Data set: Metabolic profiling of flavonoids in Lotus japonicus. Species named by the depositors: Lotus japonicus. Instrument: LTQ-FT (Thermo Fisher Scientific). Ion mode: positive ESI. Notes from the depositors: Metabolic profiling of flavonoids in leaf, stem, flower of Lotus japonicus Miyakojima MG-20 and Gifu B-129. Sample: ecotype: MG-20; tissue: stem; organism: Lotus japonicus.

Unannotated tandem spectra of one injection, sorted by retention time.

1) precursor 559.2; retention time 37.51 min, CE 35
strong (>30%): 311.0 323.0 335.1 401.0 523.0 541.0
medium (5-30%): 279.0 312.0 321.0 347.0 353.0 377.1 419.0 505.1 515.1 524.1 541.8 542.1

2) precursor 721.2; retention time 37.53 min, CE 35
strong (>30%): 311.1 323.0 559.0
medium (5-30%): 291.1 325.0 335.0 335.2 340.9 353.0 365.0 377.1 401.1 443.0 505.0 523.1 541.0 588.8 589.1

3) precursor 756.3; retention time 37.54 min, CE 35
strong (>30%): 559.0 720.9
medium (5-30%): 311.1 323.1 325.1 340.9 523.1 540.9 541.2 559.9 560.2 588.9 690.9 720.0 721.8
weak (<5%): 335.0 353.1 401.2

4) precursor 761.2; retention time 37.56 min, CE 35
strong (>30%): 717.1 718.1 743.1
medium (5-30%): 675.1 676.2 699.2 699.4 713.1 719.1 744.1
weak (<5%): 359.0 359.2 385.0 403.0 675.9 700.1 714.2 731.2

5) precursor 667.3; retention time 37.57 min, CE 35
strong (>30%): 510.1
medium (5-30%): 511.1 631.1 632.1 635.2 636.2
weak (<5%): 337.1 452.2 478.0 496.0 599.1 607.0 607.3 617.1 634.2 649.0 649.8 650.0

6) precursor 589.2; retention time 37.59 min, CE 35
strong (>30%): 323.1 559.0
medium (5-30%): 291.1 311.0 324.1 325.0 335.1 347.0 353.0 458.1 504.9 523.0 540.9 544.2 560.0 570.9 571.1
weak (<5%): 377.1

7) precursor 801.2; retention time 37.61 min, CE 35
strong (>30%): 752.8 782.7
medium (5-30%): 311.2 340.7 340.9 353.1 420.0 442.9 444.7 553.1 553.4 553.8 638.9 667.1 751.9 765.0 770.9 782.0

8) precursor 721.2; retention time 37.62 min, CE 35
strong (>30%): 311.0 323.0 541.0 559.0
medium (5-30%): 291.0 325.1 335.0 340.9 347.1 353.0 365.0 401.1 505.1 522.9 523.2 589.1 661.2 691.0

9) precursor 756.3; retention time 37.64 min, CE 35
strong (>30%): 559.0 720.9
medium (5-30%): 311.0 323.0 323.2 325.1 340.9 401.0 523.0 541.0 560.0 588.9 691.0 721.9
weak (<5%): 335.1 565.0 590.0 690.6

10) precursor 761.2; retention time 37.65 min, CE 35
strong (>30%): 717.1 718.1 743.1
medium (5-30%): 675.1 676.1 699.1 713.1 719.2 731.1 744.1
weak (<5%): 601.9 602.1 602.8 603.9 604.2 605.0 699.4 731.3

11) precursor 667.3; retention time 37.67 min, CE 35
strong (>30%): 510.1 635.2
medium (5-30%): 452.2 511.1 631.1 632.1 636.1 649.1
weak (<5%): 337.1 478.1 496.1 616.9 617.2 631.7 633.8 634.1 649.4 650.2

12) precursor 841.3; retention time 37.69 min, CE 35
strong (>30%): 287.0 432.9
weak (<5%): 449.0 594.8 595.1 663.1 677.1 694.9 695.1 702.2 710.7 711.9 794.6 820.8 821.4 823.0 823.2 823.8
